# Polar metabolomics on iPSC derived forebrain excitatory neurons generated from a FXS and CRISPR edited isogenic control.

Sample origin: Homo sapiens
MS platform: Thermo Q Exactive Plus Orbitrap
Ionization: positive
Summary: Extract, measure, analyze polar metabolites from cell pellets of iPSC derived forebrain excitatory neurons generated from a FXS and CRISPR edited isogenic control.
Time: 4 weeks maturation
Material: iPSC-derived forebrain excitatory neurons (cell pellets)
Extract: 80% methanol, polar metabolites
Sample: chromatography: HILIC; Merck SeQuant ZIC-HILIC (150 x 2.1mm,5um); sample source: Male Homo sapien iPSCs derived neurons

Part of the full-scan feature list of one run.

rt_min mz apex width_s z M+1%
6.46 119.090 1.7e6 7 - -
6.48 72.081 1.2e7 9 - -
6.51 116.071 1.2e6 16 - -
6.51 104.071 1.2e6 16 - -
6.56 127.050 2.1e6 16 1 6
6.56 81.045 6.3e5 17 - -
6.58 168.069 1.8e6 14 - -
6.58 136.062 1.8e6 16 - -
6.58 156.042 6.9e5 20 - -
6.58 129.102 6.7e5 20 1 9
6.58 112.087 5.8e5 16 - -
6.60 73.085 2.6e6 9 - -
6.60 132.102 2.0e6 22 - -
6.60 174.076 1.1e6 17 1 8
6.60 194.085 9.6e5 22 - -
6.63 118.086 9.8e7 13 1 6
6.63 72.081 5.1e7 13 1 5
6.63 113.108 8.9e5 25 - -
6.63 162.050 6.6e5 14 - -
6.65 159.113 5.1e5 19 1 17
6.68 74.097 4.7e6 20 - -
6.68 70.066 4.2e6 4 - -
6.70 168.069 2.2e6 12 - -
6.70 182.085 5.4e5 6 - -
6.72 86.097 2.2e6 58 - -
6.75 71.069 1.8e6 6 - -
6.77 113.108 1.1e6 13 - -
6.80 104.107 4.2e6 10 - -
6.80 74.097 4.2e6 23 - -
6.80 116.066 2.9e6 11 - -
6.80 116.064 1.1e6 22 - -
6.80 116.057 9.0e5 14 - -
6.80 116.083 8.0e5 9 - -
6.82 70.066 3.5e7 4 - -
6.82 72.081 4.6e6 11 - -
6.82 116.074 3.1e6 19 1 15
6.82 116.059 1.7e6 6 - -
6.82 116.080 1.1e6 14 - -
6.82 116.063 7.5e5 20 - -
6.87 160.034 2.0e6 14 - -
6.87 90.092 1.6e6 48 - -
6.87 138.053 1.5e6 17 - -
6.87 384.144 8.1e5 13 1 27
6.87 192.576 5.5e5 10 - -
6.87 140.068 5.3e5 24 - -
6.89 116.071 6.5e8 19 1 0
6.89 70.066 4.7e7 11 1 0
6.89 117.074 3.8e7 19 1 2
6.89 71.069 3.4e6 16 - -
6.89 368.166 1.5e6 13 1 26
6.89 157.097 1.2e6 20 1 14
6.89 310.107 8.4e5 14 1 14
6.96 118.123 1.6e6 7 - -
6.99 104.107 5.1e6 10 - -
6.99 234.077 4.4e6 72 - -
6.99 250.051 2.0e6 36 1 10
6.99 116.085 7.6e5 14 - -
6.99 283.132 5.2e5 32 - -
7.01 70.066 2.9e7 9 - -
7.04 117.068 1.5e6 7 - -
7.04 165.055 1.1e6 17 - -
7.04 123.044 5.2e5 16 - -
7.06 182.081 2.9e6 19 1 8
7.06 136.076 1.3e6 14 - -
7.08 240.095 1.0e6 16 1 10
7.11 118.123 2.5e6 14 1 7
7.11 218.113 1.5e6 14 1 9
7.11 72.081 1.5e6 32 - -
7.11 130.159 8.4e5 30 - -
7.13 104.071 1.2e6 14 - -
7.16 123.040 5.7e5 22 1 15
7.18 122.081 5.1e6 14 1 4
7.18 74.097 4.5e6 17 - -
7.20 130.159 9.4e5 183 - -
7.25 104.071 1.2e6 35 1 6
7.25 128.954 7.3e5 16 - -
7.28 136.062 1.1e6 14 - -
7.30 162.112 5.6e7 14 1 8
7.30 146.118 1.6e7 17 1 0
7.30 87.045 1.6e6 17 1 8
7.30 147.121 1.2e6 17 - -
7.30 123.041 5.8e5 14 1 6
7.32 104.107 5.9e6 42 - -
7.35 74.097 3.5e6 10 - -
7.35 166.053 2.3e6 6 - -
7.40 88.076 2.7e6 58 - -
7.40 188.035 5.5e5 13 - -
7.40 100.112 5.2e5 43 - -
7.42 198.089 1.5e6 14 1 7
7.42 136.062 1.3e6 12 1 6
7.42 90.092 9.6e5 23 - -
7.45 166.053 4.6e6 10 1 6
7.45 149.027 6.7e5 14 1 5
7.47 88.113 5.3e5 16 - -
7.52 255.101 7.5e5 13 1 7
7.54 132.102 8.6e5 22 - -
7.57 95.061 4.3e6 7 1 5
7.57 124.087 7.9e5 13 1 8
7.59 168.077 8.4e7 12 1 8
7.59 169.074 9.3e5 12 1 11
7.59 120.056 6.3e5 20 1 12
7.64 294.118 1.0e6 10 1 12
7.64 282.118 6.9e5 19 1 18
7.66 132.102 7.3e5 15 - -
7.76 713.067 5.4e5 10 1 8
7.76 338.050 5.4e5 10 - -
7.83 102.055 4.1e6 4 - -
7.83 239.139 6.2e5 39 1 13
7.86 205.068 1.8e6 9 1 6
7.88 102.055 1.1e7 4 - -
7.90 74.061 1.1e7 9 - -
7.93 212.095 3.3e7 36 1 8
7.93 74.097 4.0e6 4 - -
7.93 90.092 7.6e5 42 - -
7.93 84.045 7.3e5 9 - -
7.95 234.077 5.7e6 58 1 7
7.95 164.029 1.3e6 23 1 6
7.95 72.081 1.0e6 14 - -
7.95 256.093 9.3e5 12 1 14
7.95 146.081 6.2e5 16 - -
7.98 120.066 8.3e7 13 1 0
7.98 74.061 2.1e7 7 1 3
7.98 102.055 2.0e7 10 1 4
7.98 121.069 4.0e6 13 1 13
7.98 133.080 1.1e6 4 - -
7.98 194.085 6.8e5 14 1 11
8.00 132.066 7.4e6 6 - -
8.02 90.055 2.0e6 6 - -
8.02 72.081 8.8e5 16 - -
8.05 74.061 1.9e7 7 - -
8.05 118.086 1.3e7 19 - -
8.05 74.097 4.4e6 17 - -
8.07 86.061 2.8e6 7 - -
8.07 86.097 1.0e6 32 - -
8.10 258.110 4.1e7 13 1 8
8.10 132.066 2.1e7 13 1 5
8.14 86.061 2.3e6 9 1 5
8.14 343.164 7.5e5 22 1 19
8.14 132.085 5.6e5 14 - -
8.17 280.092 8.5e6 13 1 10
8.17 296.066 6.3e5 17 - -
8.17 130.050 6.3e5 4 - -
8.19 132.077 3.9e8 14 1 5
8.19 90.055 1.3e7 12 1 3
8.19 133.074 4.3e6 14 1 4
8.19 136.048 7.4e5 19 - -
8.24 132.081 1.8e6 14 - -
8.24 110.072 1.2e6 7 - -
8.24 154.059 6.0e5 14 - -
8.26 104.107 1.4e7 30 1 6
8.26 114.066 9.5e6 19 1 4
8.26 90.055 8.4e6 9 1 5
8.26 86.097 1.3e6 12 - -
8.29 88.076 2.8e6 26 - -
8.31 84.045 1.7e7 6 - -
8.31 123.055 1.2e6 6 - -
8.31 83.061 6.6e5 29 - -
8.34 129.066 2.3e6 36 1 7
8.34 101.071 2.0e6 6 - -
8.34 131.118 1.2e6 23 1 9
8.34 191.040 1.1e6 22 - -
8.36 74.097 4.9e6 19 - -
8.36 86.097 1.2e6 7 - -
8.36 130.045 6.3e5 10 - -
8.38 151.048 1.4e6 17 1 6
8.41 171.076 3.0e6 14 1 8
8.41 168.069 5.3e5 36 - -
8.43 147.076 1.1e8 14 1 4
8.43 130.050 1.1e8 14 1 6
8.43 84.045 2.5e7 9 1 5
8.43 148.080 6.4e6 10 1 2
8.43 123.055 3.6e6 12 1 6
8.43 101.071 2.4e6 10 1 4
8.43 664.116 2.4e6 13 1 26
8.46 169.058 7.8e6 17 - -
8.46 152.032 1.0e6 17 1 9
8.46 146.093 9.8e5 13 1 8
8.46 148.073 9.6e5 14 1 5
8.46 133.061 8.1e5 10 - -
8.46 332.562 5.8e5 13 2 29
8.48 74.097 4.6e6 6 - -
8.53 123.041 6.3e5 40 - -
8.53 113.108 5.5e5 58 1 9
8.55 365.105 3.8e6 17 1 12
8.55 88.076 3.0e6 19 - -
8.55 114.066 1.5e6 20 - -
8.55 133.061 1.1e6 12 1 5
8.55 178.059 5.3e5 30 - -
8.58 576.193 1.2e6 16 1 23
8.60 104.071 5.7e6 6 - -
8.60 86.061 2.0e6 6 - -
8.60 190.071 6.1e5 9 1 8
8.62 72.081 9.0e5 33 1 6
8.67 87.045 4.6e6 7 - -
8.70 118.086 1.3e7 39 - -
8.70 74.097 4.9e6 14 - -
8.70 136.062 2.1e6 23 1 6
8.70 90.092 7.7e5 30 1 8
8.70 111.056 5.2e5 34 - -
8.72 308.091 2.6e6 13 1 11
8.72 250.051 1.4e6 35 1 8
8.75 104.071 1.6e7 13 1 5
8.75 86.061 5.3e6 13 1 5
8.75 102.055 1.6e6 6 - -
8.75 83.061 1.1e6 10 1 6
8.75 330.073 1.0e6 12 1 10
8.77 157.080 1.7e6 14 1 9
8.79 156.077 2.6e7 16 1 0
8.79 110.072 8.0e6 14 1 6
8.82 87.045 4.5e6 7 - -
8.82 178.123 2.4e6 75 - -
8.82 116.071 2.2e6 26 - -
8.82 198.037 8.4e5 9 - -
8.82 220.019 7.5e5 10 - -
8.82 95.061 7.2e5 21 - -
8.84 84.045 1.0e7 9 1 5
8.84 106.050 5.9e6 13 1 4
8.84 399.144 2.9e6 11 1 18
8.84 149.064 2.6e6 10 1 12
8.84 76.040 7.2e5 16 - -
8.84 238.045 5.0e5 9 - -
8.86 148.060 4.3e7 10 1 0
8.86 118.061 5.6e6 13 1 3
8.86 102.055 3.4e6 9 1 5
8.86 86.097 1.4e6 29 - -
8.86 88.040 9.4e5 17 - -
8.86 216.063 7.1e5 11 - -
8.86 132.102 6.1e5 56 - -
8.89 176.055 1.1e6 13 - -
8.89 158.045 5.8e5 13 - -
8.91 206.055 6.9e6 23 1 6
8.91 262.050 3.6e6 34 1 4
8.91 381.103 6.4e5 10 1 16
8.91 222.029 6.2e5 17 - -
8.94 184.060 7.5e5 17 - -
8.96 184.095 5.2e5 19 - -
8.96 184.153 5.2e5 6 - -
8.98 125.000 2.4e6 19 - -
8.98 134.045 1.6e6 18 1 6
8.98 144.066 8.3e5 16 - -
9.01 184.073 5.6e8 17 1 5
9.01 367.139 5.3e7 16 1 10
9.01 185.071 1.8e6 19 - -
9.01 162.076 1.7e6 13 1 6
9.01 98.985 1.0e6 16 - -
9.03 572.187 6.5e5 13 - -
9.05 550.205 2.6e6 11 1 19
9.05 389.121 2.2e6 19 - -
9.05 116.071 1.7e6 9 - -
9.05 184.062 1.6e6 16 - -
9.05 184.055 6.5e5 14 - -
9.05 184.089 6.4e5 6 - -
9.08 184.082 3.9e6 17 - -
9.08 184.155 5.7e5 16 - -
9.10 427.106 1.6e6 23 - -
9.13 110.072 1.4e6 6 - -
9.15 104.107 1.7e7 14 - -
9.15 86.097 5.8e6 17 1 5
9.15 578.227 7.1e5 14 - -
9.17 74.097 5.0e6 11 - -
9.20 395.161 1.5e6 30 1 15
9.25 104.107 1.3e7 10 - -
9.25 489.114 5.4e5 13 1 20
9.27 118.086 9.3e6 6 - -
9.27 395.109 7.4e5 10 1 14
9.29 212.043 9.9e6 12 1 4
9.32 74.097 5.5e6 10 1 5
9.32 227.125 6.2e5 7 - -
9.32 216.014 5.9e5 13 - -
9.34 114.066 1.4e7 13 1 4
9.34 118.086 1.0e7 28 - -
9.34 86.097 4.8e6 16 - -
9.37 104.107 1.5e7 23 - -
9.37 88.076 2.9e6 32 - -
9.37 132.077 2.0e6 16 1 5
9.39 139.018 5.4e5 39 - -
9.44 234.077 1.3e6 15 1 9
9.44 123.041 7.3e5 19 - -
9.49 250.051 6.0e5 13 - -
9.54 136.062 7.7e5 12 - -
9.56 156.077 1.2e7 28 1 7
9.56 74.097 5.3e6 10 - -
9.56 110.072 3.6e6 29 1 6
9.58 142.026 4.8e6 6 - -
9.61 164.008 8.1e5 16 - -
9.61 305.027 5.4e5 10 - -
9.63 283.045 1.3e6 12 1 5
9.63 90.092 5.8e5 13 - -
9.66 142.026 6.5e6 12 1 2
9.68 147.076 5.4e5 36 - -
9.75 114.092 5.1e5 30 - -
9.78 74.097 5.4e6 10 - -
9.78 120.066 5.9e5 10 - -
9.82 104.107 1.4e7 13 - -
9.85 131.118 1.5e6 4 - -
9.85 416.860 5.3e5 20 - -
9.90 282.082 5.9e5 13 1 11
9.94 74.097 6.2e6 13 - -
9.94 131.118 1.9e6 17 1 6
9.94 123.055 5.3e5 26 - -
9.94 120.066 5.1e5 31 - -
9.97 104.107 2.0e7 9 - -
9.97 114.092 9.9e5 17 1 7
9.99 74.097 6.3e6 20 - -
10.11 114.092 6.6e5 38 - -
10.11 198.027 5.7e5 12 - -
10.11 508.003 5.1e5 22 1 12
10.14 88.076 2.9e6 17 - -
10.16 104.107 3.2e7 6 1 6
10.21 136.062 1.5e6 122 1 7
10.21 398.068 6.9e5 13 1 13
10.24 366.096 7.8e6 12 1 12
10.28 110.072 9.9e5 10 - -
10.31 88.076 3.0e6 15 - -
10.31 116.071 1.3e6 10 - -
10.38 144.048 5.1e5 31 1 7
10.41 74.097 6.9e6 13 - -
10.41 265.112 2.9e6 28 1 12
10.45 305.098 1.2e7 13 1 11
10.45 148.060 7.1e6 13 1 6
10.45 350.155 4.8e6 13 1 13
10.45 327.080 3.7e6 12 1 13
10.45 130.050 1.3e6 15 1 5
10.45 122.071 1.2e6 28 - -
10.45 84.045 8.6e5 13 1 4
10.45 631.170 7.0e5 9 1 24
10.45 287.087 5.2e5 13 1 14
10.50 88.076 3.0e6 9 - -
10.60 104.107 1.1e7 22 - -
10.60 123.055 5.0e5 29 - -
10.70 111.092 5.2e5 29 - -
10.77 74.097 7.2e6 9 - -
10.79 324.092 5.9e5 13 1 12
10.92 110.072 9.5e5 12 - -
10.94 156.077 2.7e6 104 - -
10.97 104.107 6.8e6 6 1 0
10.97 613.159 3.2e6 12 1 25
10.97 635.141 5.1e5 12 1 26
11.01 113.108 8.4e5 123 - -
11.04 74.097 6.7e6 10 - -
11.04 88.076 2.6e6 12 - -
11.06 104.107 6.5e6 16 - -
11.11 123.055 5.1e5 16 - -
11.14 74.097 9.0e6 12 - -
11.18 113.108 9.5e5 9 - -
11.18 123.040 5.4e5 9 - -
11.23 164.128 6.6e5 22 1 8
11.33 104.107 4.7e6 7 - -
11.40 88.076 3.3e6 12 - -
11.43 118.086 1.0e7 233 - -
11.48 110.072 7.0e5 12 - -
11.48 123.041 5.9e5 18 - -
11.50 139.123 8.2e5 153 - -
11.53 104.107 4.6e6 12 - -
11.53 113.108 9.9e5 25 - -
11.55 74.097 9.1e6 9 - -
11.57 123.055 5.7e5 23 - -
11.60 123.041 6.0e5 12 - -
11.62 74.097 9.6e6 9 - -
11.62 88.076 3.3e6 12 - -
11.67 110.072 6.8e5 32 - -
11.67 123.056 5.3e5 10 - -
11.77 88.076 3.2e6 13 - -
11.77 123.041 6.0e5 6 - -
11.84 74.097 1.0e7 16 1 0
11.84 139.123 8.0e5 7 - -
11.89 113.108 9.7e5 12 - -
11.94 74.097 9.7e6 9 - -
11.96 113.108 9.9e5 6 - -
11.99 123.040 6.3e5 19 - -
12.03 110.072 5.6e5 9 - -
12.11 88.076 3.1e6 12 - -
12.16 74.097 1.0e7 19 - -
12.16 88.076 3.2e6 13 - -
12.16 139.123 9.5e5 29 - -
12.16 136.062 7.0e5 7 - -
12.18 123.055 5.7e5 20 - -
12.20 144.982 6.3e5 22 - -
12.32 123.055 5.5e5 12 - -
12.37 113.108 1.0e6 26 - -
12.40 136.062 6.2e5 16 - -
12.42 88.076 3.3e6 10 - -
12.47 74.097 1.2e7 15 1 5
12.47 123.041 6.5e5 26 - -
12.49 123.055 6.4e5 26 - -
12.57 111.092 6.6e5 103 - -
12.57 84.081 6.2e5 7 - -
12.61 139.123 9.2e5 19 - -
12.71 84.081 1.6e6 9 - -
12.71 111.092 6.9e5 6 - -
12.74 322.077 3.0e6 12 1 12
12.74 344.059 1.8e6 12 1 12
12.74 367.134 6.4e5 12 1 18
12.76 147.113 4.6e6 19 1 6
12.76 88.076 3.5e6 19 1 5
12.76 130.086 3.2e6 19 1 8
12.78 246.181 2.2e6 17 1 12
12.78 123.040 6.7e5 16 - -
12.81 137.071 3.1e7 26 1 8
12.88 123.040 6.4e5 7 - -
